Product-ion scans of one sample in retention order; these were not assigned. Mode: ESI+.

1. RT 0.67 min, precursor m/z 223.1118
[
  117.056 <5>
  118.068 <9>
  119.075 <9>
  120.083 <12>
  129.071 <4>
  158.099 <16>
  176.108 <100>
  177.111 <7>
  223.115 <6>
]

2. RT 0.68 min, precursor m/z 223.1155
[
  119.074 <10>
  120.080 <7>
  130.067 <5>
  158.098 <14>
  159.100 <5>
  176.108 <100>
  177.110 <13>
  223.116 <8>
]

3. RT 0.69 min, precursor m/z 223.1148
[
  118.066 <5>
  119.075 <10>
  120.078 <5>
  143.075 <4>
  158.097 <16>
  176.108 <100>
  177.110 <13>
  223.113 <8>
]

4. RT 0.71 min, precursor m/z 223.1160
[
  119.073 <10>
  120.079 <6>
  158.095 <11>
  176.107 <100>
  177.111 <14>
  223.115 <4>
]

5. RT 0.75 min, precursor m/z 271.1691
[
  110.093 <10>
  112.076 <10>
  128.079 <9>
  128.107 <100>
  140.057 <9>
  145.050 <12>
  149.018 <9>
  155.818 <12>
  176.974 <9>
  183.042 <10>
  190.965 <8>
  204.028 <10>
  210.966 <10>
  220.050 <8>
  251.136 <10>
  265.022 <11>
  266.910 <9>
  271.167 <75>
]

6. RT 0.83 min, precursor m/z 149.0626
[
  102.963 <8>
  105.033 <19>
  105.963 <7>
  113.024 <6>
  122.018 <8>
  126.998 <5>
  130.091 <6>
  132.003 <10>
  136.055 <5>
  149.059 <100>
]

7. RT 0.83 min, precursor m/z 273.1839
[
  99.073 <10>
  110.065 <8>
  112.990 <8>
  114.042 <19>
  128.109 <100>
  129.110 <25>
  132.016 <7>
  132.045 <7>
  146.053 <7>
  179.022 <5>
  182.079 <8>
  197.019 <6>
  203.057 <7>
  241.959 <6>
  257.099 <14>
  262.056 <8>
  262.121 <15>
]

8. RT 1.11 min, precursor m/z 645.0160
[
  96.044 <63>
  146.057 <74>
  315.872 <83>
  334.843 <71>
  338.879 <100>
  391.103 <60>
  404.864 <80>
  409.071 <63>
  438.376 <83>
  449.019 <63>
  452.037 <66>
  453.951 <66>
  532.030 <63>
  536.899 <80>
  539.854 <63>
  589.030 <86>
  606.332 <83>
  624.854 <83>
]

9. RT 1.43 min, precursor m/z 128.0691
[
  81.030 <17>
  83.082 <14>
  84.957 <19>
  109.027 <47>
  126.026 <15>
  128.070 <100>
]

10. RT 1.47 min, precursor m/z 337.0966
[
  109.101 <70>
  112.081 <41>
  139.067 <41>
  176.070 <43>
  191.021 <43>
  194.939 <39>
  194.977 <52>
  199.069 <52>
  200.045 <65>
  217.001 <50>
  230.927 <87>
  245.130 <52>
  274.041 <61>
  304.901 <43>
  320.084 <37>
  331.217 <100>
  335.150 <70>
]

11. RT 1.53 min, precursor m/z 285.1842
[
  116.077 <6>
  118.989 <5>
  124.111 <5>
  125.062 <8>
  141.934 <5>
  142.123 <100>
  143.131 <12>
  182.004 <6>
  195.024 <7>
  196.984 <5>
  198.065 <6>
  201.047 <6>
  201.254 <6>
  213.058 <5>
  238.988 <7>
  252.109 <6>
  282.029 <8>
  285.183 <61>
]

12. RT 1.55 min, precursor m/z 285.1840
[
  103.075 <10>
  113.058 <5>
  116.079 <5>
  118.921 <5>
  142.123 <100>
  143.131 <11>
  183.166 <7>
  188.983 <6>
  194.011 <4>
  216.160 <7>
  227.030 <5>
  227.201 <7>
  258.884 <5>
  260.936 <8>
  263.009 <7>
  263.109 <4>
  279.261 <4>
  285.182 <43>
]

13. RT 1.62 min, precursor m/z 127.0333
[
  81.031 <13>
  84.963 <100>
  85.962 <17>
  102.972 <34>
  108.049 <18>
  109.017 <17>
  120.982 <15>
  122.020 <13>
]

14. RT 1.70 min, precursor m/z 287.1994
[
  88.952 <11>
  100.066 <6>
  142.124 <100>
  143.129 <21>
  151.050 <6>
  176.963 <8>
  190.089 <6>
  217.004 <7>
  228.853 <5>
  243.039 <6>
  267.955 <6>
  280.913 <5>
  282.929 <4>
  285.176 <5>
  287.199 <37>
]

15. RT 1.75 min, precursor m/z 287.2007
[
  90.975 <6>
  100.074 <5>
  140.997 <5>
  142.121 <100>
  143.010 <7>
  143.126 <24>
  170.991 <7>
  183.968 <7>
  185.047 <5>
  204.024 <6>
  208.983 <6>
  210.921 <7>
  219.947 <9>
  220.937 <8>
  234.034 <8>
  267.067 <6>
  277.101 <9>
  287.200 <21>
]

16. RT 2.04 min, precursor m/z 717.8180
[
  126.058 <24>
  138.056 <51>
  144.069 <13>
  168.066 <64>
  169.068 <7>
  186.078 <10>
  204.085 <56>
  205.091 <10>
  366.142 <100>
  367.142 <10>
  368.153 <8>
  426.235 <7>
  462.244 <7>
  589.312 <15>
  590.298 <13>
  704.359 <22>
  705.366 <8>
  717.816 <9>
]

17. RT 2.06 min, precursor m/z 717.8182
[
  126.055 <16>
  138.055 <68>
  139.054 <11>
  144.064 <7>
  168.067 <73>
  186.079 <9>
  197.125 <6>
  204.090 <65>
  226.119 <6>
  230.113 <9>
  261.127 <10>
  280.169 <11>
  366.142 <100>
  367.143 <9>
  461.239 <6>
  478.264 <6>
  704.365 <19>
  705.363 <11>
]

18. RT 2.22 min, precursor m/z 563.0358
[
  185.013 <5>
  191.109 <5>
  258.144 <6>
  271.030 <10>
  292.015 <5>
  292.967 <9>
  293.014 <100>
  294.012 <9>
  295.010 <15>
  311.024 <9>
  313.057 <6>
  334.044 <6>
  344.996 <6>
  351.283 <5>
  422.114 <5>
  423.004 <6>
  468.089 <6>
  532.848 <5>
]

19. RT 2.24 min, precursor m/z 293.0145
[
  86.093 <6>
  108.042 <5>
  156.012 <7>
  190.109 <7>
  190.988 <7>
  209.070 <4>
  214.021 <5>
  225.064 <4>
  228.027 <4>
  229.005 <5>
  233.033 <5>
  249.099 <6>
  259.029 <5>
  277.194 <4>
  289.985 <9>
  291.117 <5>
  293.017 <100>
]

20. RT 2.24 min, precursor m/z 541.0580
[
  156.012 <54>
  157.018 <6>
  270.987 <7>
  271.033 <100>
  272.042 <12>
  272.123 <5>
  273.027 <4>
  344.996 <5>
  375.043 <4>
  419.991 <6>
  440.023 <5>
  444.323 <4>
  471.966 <4>
]

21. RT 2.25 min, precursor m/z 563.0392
[
  149.058 <5>
  156.016 <7>
  172.088 <4>
  271.029 <14>
  293.015 <100>
  294.018 <19>
  295.014 <7>
  311.030 <10>
  334.041 <5>
  363.008 <5>
  387.056 <5>
  425.010 <5>
  425.662 <8>
  446.275 <5>
  482.154 <8>
  482.577 <4>
  491.697 <6>
  492.070 <5>
]

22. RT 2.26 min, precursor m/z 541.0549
[
  92.050 <5>
  124.994 <5>
  156.011 <22>
  157.005 <8>
  158.010 <4>
  271.032 <100>
  272.037 <20>
  273.028 <5>
  293.015 <4>
  313.178 <4>
  345.006 <5>
  363.008 <6>
  378.894 <4>
  412.471 <4>
  445.684 <5>
  501.425 <4>
  505.759 <8>
  508.076 <4>
]

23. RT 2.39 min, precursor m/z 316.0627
[
  83.049 <8>
  105.034 <22>
  128.073 <8>
  149.060 <100>
  150.065 <9>
  184.113 <8>
  199.096 <9>
  200.072 <14>
  232.993 <13>
  233.079 <11>
  235.049 <8>
  236.957 <11>
  244.036 <11>
  252.057 <13>
  253.197 <10>
  254.994 <9>
  284.965 <8>
  316.059 <18>
]

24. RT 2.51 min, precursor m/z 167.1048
[
  84.960 <100>
  85.961 <10>
  102.968 <7>
  120.984 <9>
  121.082 <6>
  124.086 <7>
  126.094 <7>
  143.995 <21>
  153.039 <7>
  154.058 <9>
  167.106 <78>
]

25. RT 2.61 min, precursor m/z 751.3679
[
  126.054 <7>
  138.055 <43>
  144.066 <11>
  168.065 <30>
  171.114 <5>
  181.098 <16>
  186.078 <17>
  204.089 <60>
  234.108 <6>
  294.184 <14>
  312.193 <6>
  366.142 <100>
  367.142 <18>
  545.294 <26>
  546.290 <7>
  569.217 <7>
  670.862 <6>
  731.276 <6>
]

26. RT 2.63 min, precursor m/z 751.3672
[
  126.056 <16>
  138.055 <48>
  168.066 <32>
  181.098 <11>
  186.077 <21>
  199.109 <10>
  204.087 <49>
  205.090 <11>
  227.173 <6>
  294.180 <6>
  366.140 <100>
  367.142 <17>
  545.294 <39>
  546.289 <9>
  589.317 <8>
  670.339 <6>
  670.847 <7>
  751.373 <14>
]

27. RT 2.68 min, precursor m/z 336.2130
[
  111.044 <14>
  142.123 <100>
  172.038 <13>
  176.108 <64>
  176.134 <16>
  177.111 <13>
  188.971 <15>
  191.999 <16>
  213.090 <13>
  216.002 <17>
  225.951 <20>
  241.012 <13>
  260.953 <15>
  265.947 <18>
  276.900 <25>
  290.039 <19>
  306.192 <20>
  319.148 <18>
]

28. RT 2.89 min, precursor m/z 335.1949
[
  118.068 <12>
  119.074 <15>
  134.082 <11>
  142.117 <12>
  143.012 <13>
  144.074 <12>
  174.072 <12>
  176.084 <19>
  176.105 <100>
  188.104 <11>
  201.003 <11>
  217.017 <11>
  220.975 <12>
  233.159 <25>
  237.120 <11>
  261.115 <11>
  268.067 <12>
  275.921 <13>
]

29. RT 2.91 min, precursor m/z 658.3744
[
  217.129 <42>
  314.018 <55>
  321.097 <48>
  343.838 <56>
  350.106 <48>
  382.838 <42>
  390.123 <39>
  397.764 <44>
  409.664 <39>
  486.072 <48>
  505.142 <56>
  505.995 <42>
  509.475 <50>
  535.809 <55>
  550.149 <47>
  562.448 <53>
  623.058 <41>
  658.371 <100>
]

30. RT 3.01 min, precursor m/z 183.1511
[
  85.067 <5>
  97.966 <9>
  113.964 <12>
  131.973 <8>
  139.982 <7>
  141.962 <9>
  144.993 <7>
  156.139 <100>
  157.133 <8>
  159.970 <21>
  161.095 <9>
  161.967 <6>
  162.007 <7>
  171.029 <7>
  178.946 <6>
  178.999 <11>
  180.039 <7>
  183.150 <24>
]

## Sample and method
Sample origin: Homo sapiens
Mass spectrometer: impact
Preparation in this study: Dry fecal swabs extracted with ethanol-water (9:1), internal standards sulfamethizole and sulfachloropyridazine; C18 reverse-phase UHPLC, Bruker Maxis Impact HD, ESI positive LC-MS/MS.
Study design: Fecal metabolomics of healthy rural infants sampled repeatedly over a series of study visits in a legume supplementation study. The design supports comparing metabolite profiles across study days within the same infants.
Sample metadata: method: C18 reverse phase, ESI positive, Maxis Impact HD; extract: ethanol-water (9:1); clinical group: healthy; material: feces; time: day 0
Title: Malawi Legume Study
